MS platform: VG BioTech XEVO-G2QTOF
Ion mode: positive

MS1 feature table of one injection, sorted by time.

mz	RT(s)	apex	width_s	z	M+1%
114.970	796	2.0e2	3	-	-
187.955	796	1.6e2	9	-	-
163.939	797	2.4e2	6	-	-
139.988	797	2.2e2	8	-	-
117.933	798	1.5e2	4	-	-
145.932	799	1.4e2	8	-	-
182.958	799	3.4e2	14	-	-
275.888	799	2.2e2	9	-	-
183.985	799	2.1e2	6	-	-
172.957	799	1.4e2	9	-	-
202.953	801	2.8e2	4	-	-
96.956	801	2.2e2	9	-	-
97.972	801	1.8e2	5	-	-
131.971	801	1.7e2	6	-	-
159.961	801	3.5e2	5	-	-
156.964	801	3.4e2	8	-	-
129.956	803	1.3e2	3	-	-
149.449	803	1.2e2	5	-	-
129.019	804	1.3e2	2	-	-
149.931	804	1.2e2	5	-	-
139.961	805	3.3e2	10	-	-
140.995	805	1.9e2	11	-	-
128.971	805	1.7e2	7	-	-
275.885	806	1.3e2	6	-	-
184.965	806	1.2e2	3	-	-
241.884	807	2.7e2	10	-	-
195.994	807	1.5e2	7	-	-
161.969	808	2.5e2	5	-	-
169.968	808	1.3e2	5	-	-
156.967	808	2.6e2	6	-	-
171.995	808	2.1e2	9	-	-
145.928	810	3.5e2	3	-	-
187.958	810	1.6e2	5	-	-
184.989	810	3.0e2	5	-	-
114.971	810	2.3e2	6	-	-
291.953	810	1.3e2	6	-	-
137.963	812	1.4e2	2	-	-
156.964	812	2.5e2	6	-	-
169.980	812	2.1e2	3	-	-
140.994	812	1.7e2	6	-	-
183.986	812	1.6e2	7	-	-
172.980	812	1.2e2	2	-	-
140.996	814	1.7e2	3	-	-
89.507	814	1.5e2	1	-	-
258.880	814	1.3e2	2	-	-
142.988	814	1.4e2	4	-	-
154.962	814	1.8e2	2	-	-
180.987	814	1.4e2	2	-	-
100.930	815	1.4e2	2	-	-
163.942	815	3.3e2	6	-	-
136.951	815	2.2e2	4	-	-
182.957	815	1.4e2	2	-	-
156.969	816	2.0e2	3	-	-
107.947	816	1.6e2	3	-	-
149.934	816	1.3e2	3	-	-
96.960	817	2.8e2	1	-	-
153.129	817	1.6e2	3	-	-
131.928	817	1.7e2	4	-	-
202.953	817	2.0e2	2	-	-
114.966	817	1.3e2	5	-	-
154.966	818	2.3e2	4	-	-
146.938	818	3.6e2	6	-	-
154.991	818	1.9e2	6	-	-
100.932	818	1.7e2	2	-	-
131.967	818	1.3e2	5	-	-
149.930	819	1.4e2	3	-	-
186.979	820	2.7e2	4	-	-
258.883	820	2.0e2	3	-	-
96.961	821	1.4e2	4	-	-
139.959	821	3.5e2	2	-	-
145.955	821	2.1e2	4	-	-
147.929	822	1.3e2	8	-	-
137.963	822	1.2e2	2	-	-
141.984	822	1.6e2	2	-	-
183.963	822	1.3e2	7	-	-
100.932	823	2.0e2	1	-	-
140.996	823	1.8e2	2	-	-
117.935	824	3.0e2	13	-	-
142.963	824	3.6e2	8	-	-
145.925	824	1.3e2	4	-	-
161.973	824	1.2e2	2	-	-
154.987	824	1.5e2	2	-	-
263.866	825	1.4e2	4	-	-
100.933	825	2.3e2	3	-	-
235.870	825	1.6e2	4	-	-
114.968	825	1.6e2	3	-	-
107.948	826	2.0e2	8	-	-
154.965	826	1.9e2	4	-	-
148.979	826	1.4e2	2	-	-
97.970	826	3.9e2	3	-	-
156.969	827	2.0e2	3	-	-
169.977	827	1.4e2	4	-	-
154.990	827	1.7e2	3	-	-
145.923	828	1.2e2	3	-	-
107.951	830	3.6e2	14	-	-
156.965	830	2.2e2	4	-	-
145.929	830	2.0e2	4	-	-
258.890	830	1.7e2	6	-	-
172.978	830	1.4e2	5	-	-
153.128	830	1.2e2	3	-	-
164.948	830	2.4e2	8	-	-
235.873	830	1.5e2	6	-	-
182.960	831	1.8e2	1	-	-
171.148	831	1.8e2	4	-	-
161.971	831	1.5e2	4	-	-
147.928	831	1.3e2	2	-	-
183.987	831	1.3e2	3	-	-
89.941	832	1.6e2	2	-	-
187.964	832	1.4e2	3	-	-
258.888	832	1.9e2	2	-	-
156.964	833	1.2e2	3	-	-
182.964	833	2.2e2	4	-	-
161.965	833	1.4e2	6	-	-
114.967	833	1.3e2	5	-	-
145.930	834	2.5e2	2	-	-
147.931	835	1.4e2	2	-	-
139.960	837	3.5e2	7	-	-
182.959	837	2.1e2	7	-	-
145.958	839	1.7e2	5	-	-
246.861	839	1.4e2	7	-	-
154.968	839	1.3e2	8	-	-
161.970	840	1.6e2	6	-	-
146.942	840	1.7e2	3	-	-
154.964	840	1.5e2	5	-	-
187.965	840	1.5e2	6	-	-
154.990	840	1.4e2	2	-	-
145.928	841	2.9e2	5	-	-
140.994	841	1.6e2	2	-	-
280.992	841	1.5e2	2	-	-
136.952	841	3.6e2	7	-	-
182.989	842	3.9e2	2	-	-
117.935	842	2.6e2	12	-	-
156.966	842	1.6e2	5	-	-
164.948	844	2.6e2	11	-	-
186.983	844	2.2e2	1	-	-
142.958	844	3.6e2	4	-	-
147.929	844	1.4e2	3	-	-
145.954	845	1.9e2	7	-	-
182.959	845	1.9e2	2	-	-
100.931	845	1.4e2	8	-	-
223.066	845	1.8e2	5	-	-
161.968	845	1.4e2	5	-	-
184.990	846	1.5e2	3	-	-
154.988	846	1.3e2	3	-	-
114.970	846	1.7e2	4	-	-
187.961	846	1.6e2	5	-	-
182.961	848	1.7e2	6	-	-
136.954	849	3.1e2	3	-	-
156.966	849	1.8e2	1	-	-
131.971	849	1.6e2	3	-	-
117.934	850	2.3e2	5	-	-
145.925	850	1.9e2	4	-	-
187.963	850	1.6e2	10	-	-
145.929	850	2.9e2	10	-	-
182.964	850	1.5e2	2	-	-
146.935	851	2.8e2	2	-	-
258.886	851	1.6e2	8	-	-
184.985	851	2.8e2	12	-	-
145.951	851	2.3e2	4	-	-
156.965	851	2.0e2	2	-	-
164.945	851	1.7e2	4	-	-
96.961	851	2.3e2	5	-	-
147.930	852	1.7e2	2	-	-
142.959	853	2.9e2	5	-	-
114.968	853	1.5e2	3	-	-
97.969	854	2.8e2	4	-	-
184.986	854	2.3e2	4	-	-
142.962	855	2.4e2	8	-	-
258.889	855	1.6e2	3	-	-
161.965	855	1.4e2	3	-	-
136.949	857	1.5e2	4	-	-
140.993	857	1.3e2	4	-	-
171.993	857	1.4e2	3	-	-
107.948	857	3.2e2	1	-	-
143.962	857	3.0e2	4	-	-
182.964	857	1.5e2	6	-	-
136.953	858	2.5e2	2	-	-
186.980	858	1.3e2	5	-	-
169.977	859	1.5e2	5	-	-
184.963	859	1.2e2	2	-	-
145.955	859	1.8e2	1	-	-
128.970	859	1.2e2	2	-	-
258.883	860	1.6e2	3	-	-
146.938	860	2.4e2	6	-	-
184.981	860	1.8e2	3	-	-
275.891	861	1.5e2	5	-	-
145.929	861	3.2e2	12	-	-
131.970	862	1.4e2	2	-	-
107.951	862	3.1e2	7	-	-
171.995	862	1.3e2	3	-	-
156.962	863	2.0e2	3	-	-
184.984	863	2.9e2	3	-	-
156.967	863	2.0e2	11	-	-
159.962	863	3.3e2	5	1	10
258.888	863	1.4e2	2	-	-
142.959	864	3.0e2	3	-	-
89.939	864	1.4e2	3	-	-
159.971	864	2.2e2	4	-	-
202.953	864	1.6e2	4	-	-
100.932	864	1.3e2	3	-	-
